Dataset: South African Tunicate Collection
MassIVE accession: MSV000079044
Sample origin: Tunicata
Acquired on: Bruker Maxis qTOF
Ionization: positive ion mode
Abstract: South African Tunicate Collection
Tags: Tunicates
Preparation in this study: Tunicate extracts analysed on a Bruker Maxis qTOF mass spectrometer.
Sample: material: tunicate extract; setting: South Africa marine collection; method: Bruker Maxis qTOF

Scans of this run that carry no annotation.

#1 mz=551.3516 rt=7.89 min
551.354  100
549.349  8
548.400  11
466.302  7
412.739  7
354.416  8
353.313  7
303.147  10
302.144  5
301.141  48
300.103  6
299.127  8
295.266  11
285.184  7
283.228  7
271.190  6
255.157  7
245.075  7
209.192  6
156.072  6
97.103  8
91.053  8

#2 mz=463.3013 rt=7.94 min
463.302  100
461.274  11
460.271  9
423.289  9
412.284  7
361.203  8
358.283  7
341.253  7
339.016  7
265.158  7
261.114  8
255.167  10
231.167  13
217.089  7
209.189  13
199.099  8
176.115  7
175.046  7
168.077  10
146.092  8
139.051  7
95.087  6

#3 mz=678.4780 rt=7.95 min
678.477  100
674.671  17
661.451  20
555.760  17
527.849  15
527.724  18
494.334  17
403.246  12
402.234  11
401.232  34
399.332  13
399.229  12
397.244  22
365.131  12
337.106  17
302.165  11
301.141  19
301.104  19
253.074  15
189.018  17
184.071  26
183.169  11

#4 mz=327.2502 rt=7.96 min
327.250  100
325.294  8
325.249  6
325.179  7
311.194  6
307.264  5
307.225  6
286.131  4
285.281  12
275.197  7
267.268  6
260.089  7
209.189  6
194.046  10
163.105  5
159.067  7
157.104  7
157.044  7
135.059  8
109.108  6
103.056  7

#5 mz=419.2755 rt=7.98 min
419.275  100
417.258  5
417.190  9
416.156  7
399.286  6
377.321  7
345.255  5
321.151  5
296.203  7
283.171  8
259.201  7
234.045  9
211.158  6
210.190  13
209.192  54
209.152  10
184.078  5
153.133  6
142.055  7
140.083  7
95.085  6

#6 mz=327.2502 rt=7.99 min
327.250  100
325.211  6
325.170  7
311.721  8
310.306  9
309.217  6
308.232  7
307.269  14
307.219  7
307.158  6
303.185  8
293.172  5
289.223  6
287.146  6
285.270  6
281.164  10
186.219  6
181.166  8
161.097  11
156.096  12
99.042  6

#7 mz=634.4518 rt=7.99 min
634.448  100
622.139  13
617.417  30
571.288  12
497.783  14
463.802  11
371.694  15
363.152  10
355.228  14
349.249  9
337.104  19
333.168  9
332.117  9
319.277  14
319.213  11
301.142  16
291.230  9
283.229  9
275.002  14
247.202  27
184.077  17
121.101  11

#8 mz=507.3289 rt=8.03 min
507.330  100
505.249  2
488.310  2
476.334  2
421.222  2
383.199  2
381.183  2
365.304  4
301.141  11
299.168  4
297.166  2
221.114  2
209.192  3
185.082  2
184.073  11
171.063  2
170.093  2
166.066  3
155.066  2
142.063  3
125.001  3
104.106  6

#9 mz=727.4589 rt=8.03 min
727.461  100
725.444  1
724.504  2
723.508  3
641.355  1
641.334  2
447.227  1
441.302  1
419.186  1
411.280  1
375.242  2
351.172  1
337.109  2
259.118  2
184.075  2
153.060  1

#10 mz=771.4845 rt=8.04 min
771.486  100
769.511  2
767.527  4
755.435  2
685.384  2
391.188  2
385.174  3
185.078  2
184.073  4
169.106  3

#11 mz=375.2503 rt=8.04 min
375.252  100
373.309  10
373.271  7
372.347  8
319.233  6
280.036  7
246.171  7
173.081  9
169.196  9
149.064  16
120.043  8
111.118  9

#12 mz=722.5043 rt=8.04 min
722.503  100
706.489  11
705.483  21
641.394  8
635.401  8
585.820  11
391.186  9
385.184  9
375.253  17
292.235  9
291.231  27
285.113  11
274.223  9
247.205  14
231.215  11
207.143  11
195.051  9
184.076  22
177.112  9
147.082  15
133.088  9
131.070  9

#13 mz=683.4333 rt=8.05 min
683.433  100
681.490  1
679.474  2
663.446  1
597.321  2
557.355  1
490.675  1
419.222  1
407.178  1
395.297  1
391.241  1
375.255  2
347.854  1
341.205  1
338.111  1
337.108  3
333.171  1
292.250  1
246.112  1
194.055  1
184.077  2
159.095  1

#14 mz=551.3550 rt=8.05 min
551.356  100
549.094  2
548.388  2
466.243  3
465.239  2
434.782  1
352.745  2
343.218  2
301.138  2
293.177  2
292.114  2
287.143  3
233.100  1
209.192  2
201.099  2
185.074  1
181.059  1
156.080  2
155.070  2
151.075  1
142.060  2
135.119  1

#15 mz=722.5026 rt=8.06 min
722.503  100
706.472  8
705.482  22
500.330  10
455.315  13
392.332  7
389.204  11
375.259  8
343.152  12
341.177  7
340.090  11
337.110  13
333.162  10
322.274  11
301.144  8
291.232  8
248.203  8
247.207  8
184.073  20
178.117  12
177.114  8
133.085  10

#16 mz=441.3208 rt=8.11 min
441.323  6
339.763  3
336.185  4
315.182  7
291.240  5
250.186  5
249.184  11
235.207  6
235.165  5
233.185  8
232.175  25
231.173  100
223.206  5
209.191  6
133.086  4

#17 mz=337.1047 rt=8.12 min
337.105  100
335.352  9
335.254  17
335.185  9
335.108  6
321.279  7
321.242  7
315.180  7
313.203  9
278.114  8
277.165  6
253.175  7
209.193  12
197.132  5
168.894  8
131.078  7

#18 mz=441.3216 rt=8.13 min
441.320  5
381.272  4
336.698  4
330.226  4
316.185  10
315.181  15
249.184  14
235.853  4
235.210  5
235.169  5
233.185  11
232.177  17
231.172  100
223.210  5
213.031  4
209.192  8
205.831  4
199.183  4
194.099  4
187.103  4
165.091  5
121.066  6

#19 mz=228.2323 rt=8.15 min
228.233  100
226.217  9
226.190  12
212.150  6
209.189  5
193.163  6
184.128  6
182.128  7
172.166  4
170.991  6
102.088  4

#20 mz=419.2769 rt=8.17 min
419.277  100
417.260  1
405.238  1
397.324  1
397.156  1
394.187  1
333.170  2
329.247  1
293.134  4
289.185  1
250.011  1
223.207  4
212.174  1
210.193  4
209.192  14
209.156  1
195.179  1
165.094  1
155.069  4
142.060  3
123.119  1
116.990  1

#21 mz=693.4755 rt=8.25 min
693.476  100
691.420  4
675.462  4
644.441  6
548.936  5
431.221  3
429.251  5
425.274  4
421.474  5
413.261  8
401.227  4
383.116  5
363.266  5
351.125  5
337.099  7
333.160  3
311.182  5
279.080  4
265.110  5
171.098  6
163.091  5
121.063  6

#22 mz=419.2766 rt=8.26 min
419.277  100
417.303  8
417.191  8
403.292  6
399.289  12
355.228  6
321.147  9
316.198  10
271.177  8
233.186  6
224.211  10
223.205  19
209.192  24
197.154  13
189.018  9
108.851  10

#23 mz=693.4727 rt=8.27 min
693.476  100
690.532  6
664.882  6
587.394  5
413.265  5
407.240  8
401.237  8
387.212  4
381.247  4
380.208  4
375.245  7
357.168  5
337.100  6
329.129  6
297.242  7
260.044  6
221.092  6
184.074  5

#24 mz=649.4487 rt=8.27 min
649.451  100
646.462  8
632.305  5
548.233  7
441.210  5
425.228  5
413.262  5
391.301  4
377.272  6
367.257  5
346.232  6
338.105  6
337.107  18
333.168  8
309.281  6
245.199  6
197.159  6
184.069  7
183.105  6
159.088  6

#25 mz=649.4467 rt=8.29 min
649.451  100
618.392  6
567.327  6
407.183  6
376.251  9
365.134  6
356.685  7
350.192  6
349.179  14
348.344  6
341.263  13
338.102  10
337.147  6
337.112  26
335.142  8
333.173  14
323.273  6
321.238  12
311.252  8
297.243  8
235.127  7
155.065  7

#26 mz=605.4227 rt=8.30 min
605.423  100
587.419  3
562.360  3
487.298  3
341.268  3
337.100  10
333.235  4
333.168  8
323.264  3
311.254  5
310.197  3
303.235  3
301.144  5
297.241  16
284.262  4
269.150  3
251.094  3
184.072  5
177.110  4
153.127  3
139.111  3
119.036  3

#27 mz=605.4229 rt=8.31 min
605.422  100
602.478  6
598.353  5
475.217  7
399.273  5
383.276  5
380.062  5
349.179  4
341.259  6
337.100  8
333.169  11
331.212  6
327.225  4
323.259  9
321.244  5
317.208  5
311.260  5
297.241  33
297.113  5
283.265  6
210.120  5
184.074  6

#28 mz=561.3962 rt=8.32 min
561.395  100
559.438  2
558.440  3
540.016  3
451.865  3
398.796  3
380.201  3
350.179  3
338.109  3
337.202  3
337.112  4
323.257  3
319.182  3
298.247  3
297.240  8
294.280  3
263.209  3
186.098  3
184.075  2
167.177  4
73.103  3
69.886  3

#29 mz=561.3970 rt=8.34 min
561.397  100
559.424  4
543.402  5
448.335  4
448.297  3
447.312  4
364.712  4
357.193  3
341.213  5
340.196  3
339.177  5
338.110  6
337.104  4
333.234  3
307.254  3
298.241  3
297.243  9
277.207  4
275.251  4
224.205  5
223.207  4
192.976  3

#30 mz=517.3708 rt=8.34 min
517.371  100
447.291  3
359.196  4
337.173  3
310.267  4
309.271  7
303.678  3
298.243  18
297.241  61
295.276  5
295.229  3
294.248  4
294.180  3
293.246  9
293.167  3
292.262  7
224.218  3
223.205  12
210.970  3
195.002  3
153.070  3
143.019  5

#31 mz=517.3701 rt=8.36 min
517.371  94
488.311  6
407.321  4
368.210  4
311.257  4
309.268  4
299.250  4
298.240  18
297.241  100
296.226  4
294.280  10
294.227  4
293.250  14
293.172  5
292.263  29
267.189  5
245.187  5
238.045  6
231.178  5
223.206  12
195.007  5
185.080  4

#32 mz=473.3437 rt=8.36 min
473.347  100
471.307  3
471.277  4
470.370  4
370.271  3
362.164  4
281.161  3
263.205  8
255.176  6
253.214  13
252.201  4
251.200  8
249.185  9
248.197  4
245.187  16
239.197  6
224.214  4
223.208  9
207.066  3
182.102  3
173.092  3
154.164  4

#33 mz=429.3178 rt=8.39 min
429.318  100
427.366  7
427.320  3
427.311  3
427.233  2
403.273  3
395.344  3
385.254  2
287.204  2
241.123  3
224.209  6
223.207  34
210.191  3
209.190  24
209.152  3
205.098  3
160.097  4
160.075  8
157.089  2
144.085  2
135.899  3

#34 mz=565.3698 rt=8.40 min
565.369  100
563.853  39
563.349  54
562.388  15
471.301  8
452.360  10
444.312  7
435.154  8
346.236  7
345.241  10
344.216  8
343.258  8
341.215  7
337.101  13
312.263  7
297.239  16
294.280  8
291.224  8
259.117  9
194.053  7
184.081  7
145.103  8

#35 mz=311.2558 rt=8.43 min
311.255  100
309.274  21
309.243  9
309.201  6
309.133  5
293.178  6
281.193  4
280.191  5
277.290  4
277.213  5
271.164  4
255.121  8
238.113  7
237.112  24
213.223  5
210.125  4
209.116  16
191.111  5
181.124  4
163.112  4
153.055  6
95.087  5

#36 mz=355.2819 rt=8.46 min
355.282  100
349.309  9
347.138  7
336.327  6
333.301  6
332.310  15
331.302  13
313.286  9
295.275  7
223.201  6
211.101  7
200.129  11
192.178  7
182.117  16
167.146  8
165.115  6
164.104  11
162.084  7
159.125  12
138.098  7
116.105  10
105.069  6

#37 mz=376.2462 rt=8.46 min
376.246  100
362.339  8
356.350  7
356.321  6
337.212  5
319.286  5
295.051  7
264.122  5
237.049  8
207.062  7
189.096  5
174.122  7
143.086  7
115.074  6

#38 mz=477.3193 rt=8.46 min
477.322  30
475.809  10
475.306  17
474.356  4
460.337  4
439.282  7
393.756  5
370.281  4
362.265  5
353.249  4
311.248  6
260.188  5
253.214  13
249.184  7
240.204  20
239.201  100
237.230  4
223.208  5
216.064  5
205.047  4
183.139  21
95.086  5

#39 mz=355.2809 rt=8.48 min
355.283  100
353.260  5
353.211  19
349.315  6
335.302  6
332.303  9
331.302  31
331.239  13
327.179  10
317.248  7
313.287  15
295.287  9
277.150  5
236.214  8
227.141  6
200.126  17
183.103  6
182.115  7
164.107  8
137.098  9
136.111  6

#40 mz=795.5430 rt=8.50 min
795.542  100
793.639  14
615.378  6
611.840  8
582.661  6
508.278  4
377.206  5
261.094  7
242.162  7
194.051  4
184.074  44

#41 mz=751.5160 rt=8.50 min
751.518  100
749.564  4
749.444  4
748.569  4
513.303  5
462.282  4
455.315  4
441.297  5
381.280  7
339.118  5
321.171  5
281.208  5
184.073  20
155.102  8

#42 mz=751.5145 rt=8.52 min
751.516  100
749.553  3
749.426  4
748.577  4
747.645  5
627.269  5
532.390  3
514.319  4
443.234  3
440.259  3
421.220  4
380.325  5
184.075  14

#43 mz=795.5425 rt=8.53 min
795.545  100
793.634  7
792.586  6
791.641  4
511.285  4
511.237  4
506.315  4
505.281  6
476.670  6
473.296  5
467.324  5
440.310  6
417.304  4
411.242  5
363.280  6
294.286  9
244.122  4
184.074  32

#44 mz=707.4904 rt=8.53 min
707.491  100
704.519  3
703.535  4
609.432  4
593.324  3
515.316  4
468.347  3
425.212  3
423.294  4
419.208  3
413.263  3
403.213  4
355.287  5
339.208  3
245.170  4
184.075  14
155.010  4

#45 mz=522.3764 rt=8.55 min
522.378  65
497.811  4
492.352  8
491.353  41
490.351  100
449.322  3
437.202  4
415.313  7
414.349  4
404.240  4
399.798  4
389.212  3
311.253  6
303.235  3
302.206  4
301.145  6
297.237  5
245.061  4
242.113  6
239.194  5
238.225  3
168.078  7

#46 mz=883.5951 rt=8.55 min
883.600  100
881.036  6
879.645  4
879.373  4
798.359  6
624.605  4
622.610  6
569.840  5
473.295  7
443.747  6
441.301  4
407.176  8
366.311  4

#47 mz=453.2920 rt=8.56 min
453.291  100
451.222  9
450.280  9
442.793  10
442.302  13
427.363  8
398.276  8
351.198  10
336.299  8
280.296  9
254.154  8
245.189  41
232.129  8
219.103  8
199.118  8
185.161  9
184.069  12
173.159  8
171.085  13
144.079  12
137.135  9
123.115  8

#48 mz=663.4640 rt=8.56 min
663.464  100
660.512  9
620.544  5
575.396  5
518.844  5
495.427  4
397.228  4
388.240  13
377.216  3
376.250  4
375.253  7
355.281  3
351.209  3
337.155  4
337.115  6
311.254  9
297.197  5
294.286  7
274.126  5
244.132  3
184.069  4
88.919  5

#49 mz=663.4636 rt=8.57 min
663.466  100
453.181  3
428.777  3
390.239  3
388.244  5
375.278  2
373.168  2
361.178  3
356.289  3
355.286  2
341.175  2
338.106  2
312.260  3
311.254  9
297.241  3
293.185  3
256.149  3
222.087  3
185.077  3
184.073  2
161.111  3
156.141  4

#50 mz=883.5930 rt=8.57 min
883.599  100
880.622  8
879.635  10
795.437  5
532.370  7
473.309  10
443.277  5
204.086  6
184.072  7
141.887  8

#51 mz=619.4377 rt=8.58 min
619.438  100
617.382  4
616.510  3
470.810  5
454.202  4
395.267  3
361.205  3
349.265  4
338.109  6
334.163  5
333.170  7
331.243  4
329.207  4
318.220  6
312.259  8
311.255  35
266.274  5
225.252  5
219.101  5
184.070  7

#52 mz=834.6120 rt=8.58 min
834.612  100
832.572  24
817.579  34
633.305  16
542.168  23
532.363  29
473.294  33
413.351  17
387.207  17
355.273  17
184.074  80
177.114  21
133.087  17

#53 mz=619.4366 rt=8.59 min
619.438  100
613.781  3
413.275  3
384.339  3
382.279  3
379.690  3
352.196  3
345.242  3
338.115  2
337.102  3
335.278  3
333.167  10
329.239  4
321.242  2
312.263  5
311.255  26
271.112  3
262.178  3
189.094  3
184.070  4
171.088  3
84.874  3

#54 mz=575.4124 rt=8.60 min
575.414  100
573.379  3
573.339  6
444.284  4
341.188  3
333.167  3
313.201  4
312.272  12
311.258  20
308.752  5
301.140  5
299.191  4
298.243  7
297.241  4
291.237  3
289.276  5
289.217  5
278.200  4
245.188  6
184.073  4
181.196  5
163.086  5

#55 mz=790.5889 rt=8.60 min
790.586  100
788.487  9
787.666  10
773.562  12
606.551  12
541.316  14
284.033  14
274.996  14
244.134  11
185.080  10
184.073  88
177.113  11
168.082  24
133.090  11
110.971  15

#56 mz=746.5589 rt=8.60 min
746.561  100
729.535  27
462.269  17
459.247  34
359.037  26
311.259  38
309.202  26
233.021  27
225.159  29
213.956  28
194.048  23
185.081  23
184.075  84
133.086  22

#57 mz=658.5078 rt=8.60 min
658.508  100
599.570  15
522.252  15
511.185  17
461.276  14
459.276  13
388.253  30
377.255  11
367.262  16
361.285  11
357.241  10
357.141  16
347.244  10
338.115  15
333.164  20
312.247  11
311.256  27
301.139  15
271.271  12
164.922  12
163.136  15
104.107  12

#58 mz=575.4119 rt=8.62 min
575.413  100
573.423  2
573.304  3
572.361  2
471.265  2
459.742  3
455.337  2
434.736  3
413.381  2
365.304  3
333.163  2
329.176  2
311.256  14
301.142  4
296.690  3
289.271  4
289.113  4
272.121  3
267.267  2
233.075  2
168.081  2
95.051  3

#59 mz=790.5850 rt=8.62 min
790.595  60
788.604  17
788.543  15
729.540  17
606.561  13
510.430  20
503.332  13
441.309  14
356.280  13
337.094  16
333.167  14
185.078  16
184.075  100
178.837  19
168.917  19
133.086  13

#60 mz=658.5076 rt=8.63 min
658.509  100
641.480  36
623.416  20
512.751  18
503.766  19
486.784  19
416.292  17
390.771  20
377.237  19
373.228  21
371.254  19
369.230  20
368.286  29
351.252  22
337.105  25
312.253  19
311.255  57
305.165  19
285.157  20
259.188  17
207.177  18
177.108  17

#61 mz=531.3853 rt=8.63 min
531.387  100
516.365  5
422.213  4
418.301  4
393.323  4
384.760  4
333.166  6
312.258  13
311.256  34
309.269  11
307.253  4
305.254  3
297.240  5
294.281  6
288.687  4
223.202  3
207.988  4
201.099  4
184.076  4
168.074  3
159.095  4
137.105  4

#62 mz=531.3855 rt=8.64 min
531.385  100
528.387  4
516.348  3
424.324  3
393.322  5
384.331  3
378.822  3
340.199  4
333.172  6
327.213  3
312.258  6
311.258  24
309.206  3
301.153  3
300.694  3
277.179  3
267.193  2
195.140  3
184.076  5
138.115  3
117.089  5
104.107  3

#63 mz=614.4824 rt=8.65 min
614.487  84
612.327  16
608.463  12
598.462  21
597.457  50
588.378  15
479.806  15
465.376  14
394.309  15
388.250  12
388.184  13
365.131  13
357.237  16
338.100  26
337.100  16
336.129  15
334.171  14
331.266  13
312.271  14
311.250  100
311.199  19
309.223  15
